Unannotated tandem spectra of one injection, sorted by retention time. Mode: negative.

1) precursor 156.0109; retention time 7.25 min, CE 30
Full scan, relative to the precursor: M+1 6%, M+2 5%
78.9719 (2)
79.9795 (4)
92.0489 (44)
156.0109 (100)

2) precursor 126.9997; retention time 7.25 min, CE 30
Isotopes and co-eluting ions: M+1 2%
70.5678 (100)

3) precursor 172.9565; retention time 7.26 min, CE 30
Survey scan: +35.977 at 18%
154.9458 (100)
172.9565 (22)

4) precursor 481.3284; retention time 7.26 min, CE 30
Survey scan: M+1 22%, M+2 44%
71.3309 (73)
76.8139 (64)
122.2448 (65)
143.1515 (57)
146.4921 (66)
175.3750 (61)
203.0577 (100)
236.5336 (62)
263.3552 (75)
378.5982 (63)
424.9242 (65)

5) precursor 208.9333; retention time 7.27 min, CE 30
126.9998 (100)
141.0155 (16)
148.8987 (10)
152.1685 (10)
173.1843 (10)

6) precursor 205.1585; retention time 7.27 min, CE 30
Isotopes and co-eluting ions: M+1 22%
162.8924 (3)
205.1586 (100)

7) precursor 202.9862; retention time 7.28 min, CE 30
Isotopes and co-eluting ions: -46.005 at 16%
160.9751 (48)
174.9910 (100)
202.9866 (53)

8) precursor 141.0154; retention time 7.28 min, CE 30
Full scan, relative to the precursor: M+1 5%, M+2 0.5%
86.8633 (90)
86.8697 (100)
100.0451 (81)

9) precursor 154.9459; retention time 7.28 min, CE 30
72.9914 (6)
108.8928 (1)
132.5200 (1)
154.9458 (100)

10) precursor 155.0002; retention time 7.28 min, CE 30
72.9914 (100)
87.3599 (19)
100.4933 (17)
142.1636 (20)

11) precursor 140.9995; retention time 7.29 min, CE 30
127.7487 (100)

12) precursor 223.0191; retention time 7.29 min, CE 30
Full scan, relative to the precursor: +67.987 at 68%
85.9218 (3)
99.0045 (3)
141.0154 (100)
221.0490 (3)

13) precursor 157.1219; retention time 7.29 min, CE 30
75.0070 (11)
89.0227 (2)
93.0522 (3)
98.9374 (15)
113.9246 (74)
114.9324 (4)
157.1219 (100)

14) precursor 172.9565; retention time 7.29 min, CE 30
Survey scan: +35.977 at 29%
154.9458 (100)
172.9565 (22)

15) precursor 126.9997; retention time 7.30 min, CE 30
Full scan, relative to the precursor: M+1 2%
93.1195 (100)

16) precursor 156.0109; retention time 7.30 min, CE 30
78.9718 (1)
79.9796 (4)
92.0490 (45)
156.0110 (100)

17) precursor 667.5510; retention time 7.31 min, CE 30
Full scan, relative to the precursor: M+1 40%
72.1033 (80)
156.8037 (96)
217.1310 (100)
365.7264 (90)
609.3312 (97)

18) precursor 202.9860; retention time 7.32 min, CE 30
88.8823 (4)
160.9751 (34)
163.8474 (4)
174.9910 (100)
202.9865 (29)

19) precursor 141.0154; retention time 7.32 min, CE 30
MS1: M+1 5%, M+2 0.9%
70.7132 (80)
96.9041 (79)
102.5732 (100)

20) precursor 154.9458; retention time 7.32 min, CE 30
72.9916 (7)
86.8529 (1)
105.6334 (1)
154.9458 (100)

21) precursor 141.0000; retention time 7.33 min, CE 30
93.6579 (100)
95.9343 (98)

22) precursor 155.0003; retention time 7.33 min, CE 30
72.9914 (100)
82.4164 (22)
90.7738 (21)
118.4593 (23)

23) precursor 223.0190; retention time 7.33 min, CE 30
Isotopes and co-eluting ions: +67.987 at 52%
78.9747 (2)
91.8897 (3)
99.0047 (3)
108.0135 (3)
141.0154 (100)

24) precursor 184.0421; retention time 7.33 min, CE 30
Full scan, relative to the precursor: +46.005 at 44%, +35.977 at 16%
76.9685 (3)
166.0313 (9)
184.0421 (100)

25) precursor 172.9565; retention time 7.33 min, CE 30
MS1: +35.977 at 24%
154.9458 (100)
172.9565 (19)

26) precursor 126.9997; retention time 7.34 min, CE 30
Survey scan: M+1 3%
71.9649 (98)
73.9854 (88)
101.0490 (100)

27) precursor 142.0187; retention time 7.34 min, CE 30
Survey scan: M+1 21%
70.6595 (92)
115.0286 (100)

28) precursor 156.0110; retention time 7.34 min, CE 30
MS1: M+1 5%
78.9719 (2)
79.9794 (2)
92.0490 (49)
156.0110 (100)

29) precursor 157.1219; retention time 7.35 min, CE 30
75.0073 (14)
89.0232 (3)
93.0524 (4)
96.9751 (2)
98.9377 (13)
102.0239 (2)
113.0963 (2)
113.9247 (66)
114.9321 (3)
157.1218 (100)

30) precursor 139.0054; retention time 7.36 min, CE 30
82.9891 (5)
91.1745 (5)
95.7057 (6)
96.9584 (100)
130.7933 (5)
139.0058 (12)

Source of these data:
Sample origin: Homo sapiens
Instrument: Thermo Q Exactive Plus Orbitrap
Material: jejunum lumen supernatant
Time: time point 14
Method: CSH, negative mode
Run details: factor: Time point 14
Project: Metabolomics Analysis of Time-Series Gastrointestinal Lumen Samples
